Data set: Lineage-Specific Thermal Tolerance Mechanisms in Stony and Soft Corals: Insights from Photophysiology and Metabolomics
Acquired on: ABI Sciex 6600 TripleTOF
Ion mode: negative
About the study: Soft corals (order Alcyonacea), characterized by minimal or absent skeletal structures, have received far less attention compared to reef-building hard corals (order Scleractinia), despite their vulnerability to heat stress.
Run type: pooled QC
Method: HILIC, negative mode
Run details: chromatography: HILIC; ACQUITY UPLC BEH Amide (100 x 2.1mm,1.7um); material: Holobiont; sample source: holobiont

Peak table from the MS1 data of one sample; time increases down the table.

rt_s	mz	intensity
1	76.970	4.3e4
7	63.993	2.5e3
10	99.925	1.5e4
13	485.137	2.5e3
13	289.087	1.1e4
18	409.107	1.0e4
21	213.056	1.2e4
21	382.945	9.1e3
21	319.017	4.6e3
21	414.890	4.3e4
21	412.893	3.0e4
21	374.970	3.0e4
21	283.068	2.8e4
21	436.962	2.7e4
21	373.972	2.7e4
21	384.941	2.7e4
21	415.889	2.6e4
21	391.950	2.5e4
21	367.961	2.3e4
21	383.942	2.3e4
21	437.961	2.2e4
21	385.939	2.1e4
21	390.952	2.1e4
21	408.931	2.0e4
21	435.964	2.0e4
21	366.962	1.9e4
21	392.948	1.8e4
21	375.970	1.8e4
21	419.981	1.5e4
21	418.982	1.4e4
21	402.002	1.3e4
21	403.002	1.3e4
21	368.960	1.3e4
21	652.959	1.2e4
21	654.956	1.2e4
21	372.973	1.2e4
21	420.980	1.1e4
21	386.937	1.1e4
21	411.895	1.1e4
21	414.393	1.1e4
21	416.887	1.0e4
21	395.906	9.5e3
21	410.927	8.5e3
21	404.001	8.3e3
21	396.906	8.2e3
21	393.946	7.9e3
21	321.002	7.7e3
21	656.953	7.6e3
21	365.963	7.5e3
21	389.953	7.2e3
21	375.471	6.4e3
21	413.395	6.3e3
21	437.464	6.3e3
21	394.907	5.9e3
21	384.442	5.1e3
21	650.960	4.6e3
21	397.905	4.5e3
21	391.453	3.8e3
22	282.069	4.2e4
22	748.241	2.9e4
22	344.052	2.1e4
22	736.247	2.1e4
22	339.042	2.0e4
22	833.262	1.5e4
22	255.109	1.4e4
22	1002.437	1.3e4
22	1000.435	1.2e4
22	276.139	1.1e4
22	284.068	9.4e3
22	437.042	9.3e3
23	406.125	4.1e4
23	752.239	3.3e4
23	379.113	3.2e4
23	369.075	3.0e4
23	708.214	2.7e4
23	389.098	2.6e4
23	234.331	2.5e4
23	279.061	2.3e4
23	199.017	2.3e4
23	163.051	2.3e4
23	266.083	2.2e4
23	485.168	2.1e4
23	452.118	1.9e4
23	431.109	1.9e4
23	518.174	1.9e4
23	263.067	1.9e4
23	200.056	1.8e4
23	639.193	1.8e4
23	215.055	1.8e4
23	531.172	1.8e4
23	343.102	1.7e4
23	255.044	1.6e4
23	569.150	1.4e4
23	171.023	1.4e4
23	355.058	1.3e4
23	877.291	1.3e4
23	780.271	1.3e4
23	413.110	1.2e4
23	154.992	1.2e4
23	563.052	1.1e4
23	283.042	1.1e4
23	402.129	1.0e4
23	494.141	1.0e4
23	264.052	1.0e4
23	65.014	9.6e3
23	435.043	9.6e3
23	441.140	9.4e3
23	98.950	8.9e3
23	404.116	8.0e3
23	299.067	7.7e3
23	331.093	7.5e3
23	260.067	7.3e3
23	368.055	5.0e3
23	530.141	5.0e3
23	458.113	4.5e3
23	390.130	4.2e4
23	359.088	4.1e4
23	308.091	4.0e4
23	251.067	3.7e4
23	533.386	3.6e4
23	571.403	3.2e4
23	109.004	2.9e4
23	671.217	2.8e4
23	230.996	2.8e4
23	601.450	2.7e4
23	459.291	2.5e4
23	491.128	2.4e4
23	349.103	2.4e4
23	509.327	2.4e4
23	346.104	2.2e4
23	207.069	2.2e4
23	517.354	2.2e4
23	367.109	2.0e4
23	444.141	1.9e4
23	240.087	1.9e4
23	128.988	1.9e4
23	298.091	1.8e4
23	424.131	1.8e4
23	223.035	1.8e4
23	415.186	1.7e4
23	504.159	1.7e4
23	262.053	1.6e4
23	505.159	1.6e4
23	617.206	1.6e4
23	215.354	1.6e4
23	619.301	1.5e4
23	306.063	1.5e4
23	335.088	1.4e4
23	252.050	1.4e4
23	685.346	1.4e4
23	461.127	1.4e4
23	641.205	1.3e4
23	292.084	1.2e4
23	527.176	1.2e4
23	601.213	1.2e4
23	429.141	1.1e4
23	669.212	1.1e4
23	490.144	1.0e4
23	472.136	9.0e3
23	615.196	8.1e3
23	474.149	7.5e3
23	205.026	7.2e3
23	501.158	7.0e3
23	281.112	5.6e3
23	470.156	5.3e3
24	170.045	3.9e4
24	182.045	3.7e4
24	191.047	1.5e4
24	472.170	1.4e4
24	448.136	5.1e3
24	316.095	4.8e3
25	298.002	3.4e4
25	707.513	2.7e4
25	112.005	2.1e4
25	677.466	1.9e4
25	262.108	1.0e4
25	705.498	1.0e4
25	279.163	6.6e3
25	328.130	2.8e4
25	337.205	2.6e4
25	665.425	2.4e4
25	325.129	2.0e4
25	479.283	1.7e4
25	544.158	1.5e4
25	218.118	1.4e4
25	395.120	1.4e4
25	263.131	1.3e4
25	477.303	1.3e4
25	493.335	1.2e4
25	655.433	1.1e4
25	291.163	8.6e3
25	271.072	8.6e3
25	631.439	8.3e3
25	373.150	8.3e3
25	264.311	8.1e3
25	629.418	6.4e3
25	139.597	4.7e3
26	209.057	2.9e4
26	207.041	2.8e4
26	723.508	2.7e4
